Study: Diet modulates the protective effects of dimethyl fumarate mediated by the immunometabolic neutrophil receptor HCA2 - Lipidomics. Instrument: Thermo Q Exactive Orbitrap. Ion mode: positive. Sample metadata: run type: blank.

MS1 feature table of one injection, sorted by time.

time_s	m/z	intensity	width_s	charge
1499	824.770	2.0e4	50	-
1499	746.891	1.6e4	8	-
1499	1098.113	1.6e4	12	-
1499	614.820	1.5e4	10	-
1500	1043.810	2.7e4	212	-
1500	1278.777	2.4e4	17	-
1500	966.829	2.1e4	56	-
1500	848.771	1.9e4	17	-
1500	567.553	1.9e4	90	-
1500	1198.773	1.9e4	7	-
1500	1169.022	1.8e4	17	-
1500	656.583	1.7e4	9	-
1500	686.203	1.4e4	13	-
1501	882.867	2.1e4	27	-
1501	469.329	1.7e4	8	-
1503	873.836	1.9e4	40	-
1503	436.898	1.8e4	10	-
1503	1028.066	1.6e4	14	-
1504	1034.768	1.8e4	26	-
1504	734.691	1.7e4	15	-
1504	879.742	1.6e4	22	-
1506	1226.782	2.3e4	11	-
1506	949.824	2.2e4	33	-
1506	813.847	2.1e4	11	-
1506	956.834	2.0e4	20	-
1506	1084.791	1.9e4	17	-
1506	799.889	1.8e4	21	-
1506	1155.006	1.4e4	10	-
1507	1131.765	2.9e4	228	-
1507	1129.793	1.9e4	12	-
1507	279.232	1.9e4	40	-
1507	687.646	1.7e4	25	-
1507	919.817	1.7e4	31	-
1507	779.854	1.7e4	19	-
1507	1382.743	1.5e4	13	-
1507	323.988	1.5e4	9	-
1508	1100.847	2.4e4	47	-
1508	1410.769	2.1e4	22	-
1508	1102.806	1.8e4	7	-
1508	1166.796	1.7e4	8	-
1508	563.559	1.6e4	19	-
1508	505.442	1.6e4	7	-
1510	922.758	2.2e4	63	-
1510	1050.775	1.7e4	17	-
1510	682.808	1.5e4	13	-
1511	333.146	2.1e4	24	-
1511	1034.817	1.8e4	8	-
1511	1213.775	1.7e4	14	-
1511	840.838	1.6e4	37	-
1511	436.898	1.5e4	8	-
1511	1088.784	1.5e4	9	-
1512	401.342	2.1e4	223	-
1512	924.771	2.1e4	13	-
1512	745.860	1.9e4	37	-
1514	1195.769	2.4e4	15	-
1514	1047.796	2.4e4	72	-
1514	563.856	1.7e4	14	-
1514	836.770	1.5e4	8	-
1515	1062.803	2.6e4	248	-
1515	1110.152	2.1e4	25	-
1515	1261.780	1.9e4	24	-
1515	686.203	1.7e4	11	-
1515	476.133	1.5e4	11	-
1518	1168.747	2.8e4	599	-
1518	811.855	2.5e4	90	-
1518	611.911	1.8e4	22	-
1519	1198.778	2.0e4	26	-
1519	422.882	1.9e4	22	-
1522	1098.811	2.7e4	189	-
1522	610.528	2.5e4	557	-
1522	1210.797	2.2e4	26	-
1522	1207.808	2.2e4	123	-
1522	1104.826	1.7e4	12	-
1523	734.880	2.1e4	12	-
1523	993.817	2.0e4	17	-
1523	981.777	1.9e4	9	-
1523	804.841	1.8e4	16	-
1523	614.819	1.6e4	11	-
1524	874.787	2.3e4	114	-
1524	1226.786	2.1e4	8	-
1524	898.843	1.8e4	38	-
1524	825.870	1.7e4	11	-
1524	448.916	1.5e4	12	-
1526	832.242	1.7e4	64	-
1526	924.913	1.7e4	33	-
1526	1129.794	1.7e4	10	-
1526	666.592	1.6e4	41	-
1526	965.866	1.6e4	14	-
1529	407.333	2.8e4	792	-
1529	884.825	2.1e4	40	-
1529	764.892	2.0e4	14	-
1529	638.560	1.9e4	77	-
1529	801.695	1.8e4	14	-
1530	746.766	2.0e4	55	-
1530	390.958	1.6e4	8	-
1531	1386.727	2.1e4	24	-
1531	879.742	1.9e4	20	-
1531	510.479	1.8e4	15	-
1531	832.799	1.8e4	64	-
1531	772.886	1.7e4	15	-
